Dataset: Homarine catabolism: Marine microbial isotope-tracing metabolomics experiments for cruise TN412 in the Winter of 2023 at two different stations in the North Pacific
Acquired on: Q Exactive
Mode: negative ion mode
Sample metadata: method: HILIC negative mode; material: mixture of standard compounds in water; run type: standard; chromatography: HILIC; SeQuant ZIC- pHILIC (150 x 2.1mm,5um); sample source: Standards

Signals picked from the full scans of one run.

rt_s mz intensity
1394 153.041 6.3e4
1394 135.982 5.1e4
1395 61.987 4.6e5
1395 61.017 2.8e5
1395 134.894 8.4e4
1395 230.105 5.5e4
1395 99.008 4.5e4
1395 117.091 4.5e4
1395 133.984 2.6e5
1395 206.952 2.4e5
1395 263.912 5.4e4
1396 214.082 1.2e5
1396 102.055 6.0e4
1396 76.997 4.7e4
1396 166.025 4.4e4
1397 103.029 4.4e4
1398 147.019 4.9e4
1400 148.062 6.3e4
1402 145.040 6.5e4
1402 201.042 5.0e4
1403 73.016 5.1e5
1403 134.894 7.1e4
1403 211.073 5.1e4
1404 61.001 4.3e5
1404 80.013 6.6e4
1404 165.030 5.7e4
1404 174.030 5.2e4
1404 120.027 5.1e4
1405 83.993 5.7e4
1406 149.962 9.7e4
1407 78.918 5.8e4
1408 61.017 3.7e5
1408 127.014 1.2e5
1408 64.005 5.9e4
1408 243.100 5.2e4
1409 89.013 2.7e5
1409 61.001 2.2e5
1409 165.049 6.5e4
1409 151.070 6.1e4
1409 103.029 5.9e4
1409 235.083 5.8e4
1409 110.037 5.5e4
1409 174.041 5.4e4
1409 155.035 5.4e4
1409 125.054 5.3e4
1409 93.019 5.3e4
1409 121.059 5.2e4
1409 215.094 5.1e4
1409 102.988 4.9e4
1409 216.052 4.6e4
1410 68.995 5.2e4
1410 148.014 5.2e4
1410 117.029 4.6e4
1411 214.082 1.2e5
1412 139.050 3.7e5
1412 126.030 2.9e5
1412 112.039 2.5e5
1412 100.003 2.2e5
1412 220.084 1.1e5
1412 184.072 7.9e4
1412 80.024 6.6e4
1412 215.057 6.2e4
1412 233.068 6.0e4
1412 139.062 5.9e4
1412 126.066 5.6e4
1412 138.038 5.1e4
1412 246.100 5.0e4
1412 130.014 4.6e4
1413 135.030 2.4e5
1413 96.959 1.6e5
1413 176.065 6.2e4
1413 68.024 5.4e4
1413 136.891 5.4e4
1413 188.046 5.1e4
1413 208.073 5.1e4
1413 149.082 4.9e4
1413 103.003 4.6e4
1414 230.068 7.1e4
1414 163.025 5.7e4
1414 263.912 5.1e4
1414 152.082 4.9e4
1414 200.094 4.9e4
1414 250.922 4.6e4
1416 248.079 6.4e4
1416 64.018 5.7e4
1416 151.025 4.5e4
1417 134.894 1.7e5
1419 112.984 1.7e5
1420 248.966 5.8e4
1420 272.925 5.2e4
1421 110.035 4.9e5
1421 61.988 5.1e4
1422 166.952 5.5e4
1422 135.982 5.0e4
1422 112.027 4.8e4
1425 174.078 5.2e4
1425 89.980 4.6e4
1426 61.017 3.6e5
1427 109.941 4.8e4
1427 84.021 4.3e4
1428 164.939 7.9e4
1428 78.918 6.4e4
1428 130.014 5.2e4
1428 102.027 4.4e4
1429 64.005 5.3e4
1429 61.005 4.4e4
1429 161.035 4.4e4
1429 120.032 4.4e4
1429 61.036 6.2e4
1429 211.912 5.1e4
1430 61.017 2.6e5
1430 158.072 4.7e4
1430 272.924 4.3e4
1431 122.043 7.5e4
1431 223.083 6.2e4
1432 61.002 1.6e5
1432 61.027 6.9e4
1433 110.024 2.8e5
1433 112.027 4.4e4
1434 179.046 6.0e4
1434 151.025 4.9e4
1434 208.072 4.8e4
1434 81.008 4.7e4
1435 80.013 5.9e4
1436 61.004 4.6e4
1437 213.074 1.2e5
1438 145.040 6.2e4
1439 89.013 2.2e5
1439 197.068 5.2e4
1439 192.052 5.1e4
1439 256.947 4.7e4
1439 161.035 4.5e4
1440 144.019 7.9e4
1440 157.061 5.6e4
1440 248.966 5.1e4
1440 115.003 4.7e4
1440 159.040 4.6e4
1441 174.078 5.0e4
1442 61.037 4.5e4
1443 61.017 3.5e5
1443 138.038 6.0e4
1443 93.019 5.6e4
1443 117.091 5.1e4
1443 108.008 4.5e4
1443 226.878 4.4e4
1444 68.995 7.0e4
1445 61.027 7.6e4
1445 139.062 5.7e4
1445 262.902 4.5e4
1445 89.980 4.4e4
1446 100.984 1.7e5
1446 61.998 1.0e5
1446 106.016 5.7e4
1446 191.093 5.3e4
1447 102.988 7.0e4
1447 126.066 6.3e4
1447 256.947 5.3e4
1448 183.067 5.1e4
1448 203.093 4.6e4
1449 87.019 1.8e5
1449 126.019 1.3e5
1450 272.924 5.4e4
1451 183.041 6.1e4
1451 106.016 7.1e4
1452 80.024 5.7e4
1453 61.017 1.9e5
1453 162.078 5.3e4
1454 101.035 2.1e5
1454 100.039 2.1e5
1454 126.019 1.4e5
1454 103.029 7.2e4
1454 174.041 6.9e4
1454 64.018 6.4e4
1454 147.019 5.0e4
1454 102.027 4.7e4
1454 169.025 4.6e4
1455 61.017 3.1e5
1455 141.066 8.1e4
1455 153.049 5.1e4
1455 146.024 4.5e4
1456 198.956 6.7e4
1456 102.988 4.9e4
1456 156.056 4.5e4
1457 214.081 1.2e5
1457 77.013 7.3e4
1457 223.083 6.7e4
1457 163.025 5.5e4
1457 93.019 5.1e4
1457 164.057 4.6e4
1457 174.974 4.6e4
1458 100.984 4.8e5
1458 134.894 2.3e5
1458 206.057 6.7e4
1458 265.910 6.7e4
1459 244.904 5.2e4
1460 165.049 5.4e4
1462 115.075 2.4e5
1462 184.072 6.1e4
1462 115.003 5.2e4
1462 204.052 4.4e4
1463 123.019 4.1e5
1463 120.019 3.5e5
1463 144.019 6.6e4
1463 107.037 5.4e4
1463 122.071 5.0e4
1463 176.082 4.9e4
1463 157.011 4.4e4
1465 127.014 1.8e5
1465 106.016 7.5e4
1465 151.070 5.2e4
1466 198.078 5.8e4
1466 181.061 4.7e4
1467 122.967 1.9e5
1467 61.002 1.2e5
1467 304.921 5.7e4
1468 178.025 6.9e4
1468 70.029 6.7e4
1468 117.020 5.9e4
1468 85.998 5.6e4
1468 102.988 5.3e4
1468 131.045 4.9e4
1469 214.081 9.7e4
1470 90.018 7.4e4
1470 192.041 7.0e4
1470 136.039 5.3e4
1470 161.035 4.5e4
1471 72.992 5.0e5
1471 143.035 6.1e4
1471 255.233 6.0e4
1471 71.024 5.4e4
1471 112.022 5.2e4
1473 184.072 5.4e4
1473 126.055 4.8e4
1473 100.022 4.8e4
1475 134.894 6.5e4
1476 117.029 6.7e4
1477 204.089 5.8e4
1477 61.004 5.8e4
1479 61.036 5.4e4
1480 124.003 6.0e4
1480 112.027 5.3e4
1480 256.947 4.7e4
1480 102.027 4.5e4
1481 80.000 6.4e4
1481 197.068 5.0e4
1481 151.025 4.4e4
1482 72.008 3.4e5
1482 139.062 5.4e4
1482 174.974 4.9e4
1482 103.029 4.6e4
1483 256.911 7.0e4
1483 85.998 5.2e4
1483 164.939 5.2e4
1484 61.017 1.7e5
1484 132.029 5.6e4
1484 106.048 5.3e4
1484 164.065 4.8e4
1484 61.017 2.7e5
1484 184.062 5.5e4
1484 153.049 5.4e4
1484 120.027 5.3e4
1484 131.045 5.3e4
1484 104.034 4.9e4
1486 61.998 7.8e4
1486 230.068 6.7e4
1487 158.046 4.7e4
1488 157.011 5.0e4
1490 171.138 5.3e4
1490 244.084 5.1e4
1490 195.088 4.7e4
1490 147.019 4.5e4
1493 256.911 6.5e4
1493 191.093 5.7e4
1493 169.025 4.6e4
1495 124.003 5.1e4
1495 156.056 4.9e4
1495 82.016 4.4e4
1495 146.046 4.4e4
1495 112.027 5.2e4
1496 143.035 5.6e4
